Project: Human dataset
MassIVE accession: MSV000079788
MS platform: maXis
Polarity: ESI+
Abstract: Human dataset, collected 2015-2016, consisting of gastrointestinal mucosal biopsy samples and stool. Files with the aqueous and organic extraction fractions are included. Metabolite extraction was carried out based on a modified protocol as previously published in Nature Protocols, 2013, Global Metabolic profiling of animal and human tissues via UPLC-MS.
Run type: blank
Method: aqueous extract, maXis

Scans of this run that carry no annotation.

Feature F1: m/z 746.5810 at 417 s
over 15%: 184.072 605.547 185.078. up to 15%: 606.555.

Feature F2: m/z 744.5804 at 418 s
over 15%: 184.072 605.545. up to 15%: 606.551 744.586 185.072 482.314 339.284.

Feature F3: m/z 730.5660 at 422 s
over 15%: 184.073 339.284 337.274. up to 15%: 392.293 367.323 294.323 184.125 340.290 587.522 338.276.

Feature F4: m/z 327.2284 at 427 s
over 15%: 327.231 256.263 285.224 233.887. up to 15%: 133.104 149.028 230.865 247.254 265.255 197.102.

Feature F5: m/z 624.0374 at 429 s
over 15%: 622.029 540.007. up to 15%: 477.988 393.971 558.016.

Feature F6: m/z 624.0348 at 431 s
over 15%: 622.029 540.006. up to 15%: 477.990 558.015 475.993 393.970 331.954.

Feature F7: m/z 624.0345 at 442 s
over 15%: 622.029. up to 15%: 540.006 477.989 558.015 475.991 455.987.

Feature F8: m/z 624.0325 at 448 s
over 15%: 622.029 540.004. up to 15%: 477.990 558.014 393.970.

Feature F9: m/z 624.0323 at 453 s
over 15%: 622.030. up to 15%: 540.006 477.991 558.019 393.972.

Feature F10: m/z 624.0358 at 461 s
over 15%: 622.029 540.005. up to 15%: 477.988 558.017 475.991 455.985.

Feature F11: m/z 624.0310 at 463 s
over 15%: 622.028 540.005. up to 15%: 477.990 558.016 393.971 455.990.

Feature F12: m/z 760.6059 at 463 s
over 15%: 184.074 344.140 261.169 129.104. up to 15%: 117.062 210.157 339.196 103.062 173.129 471.264.
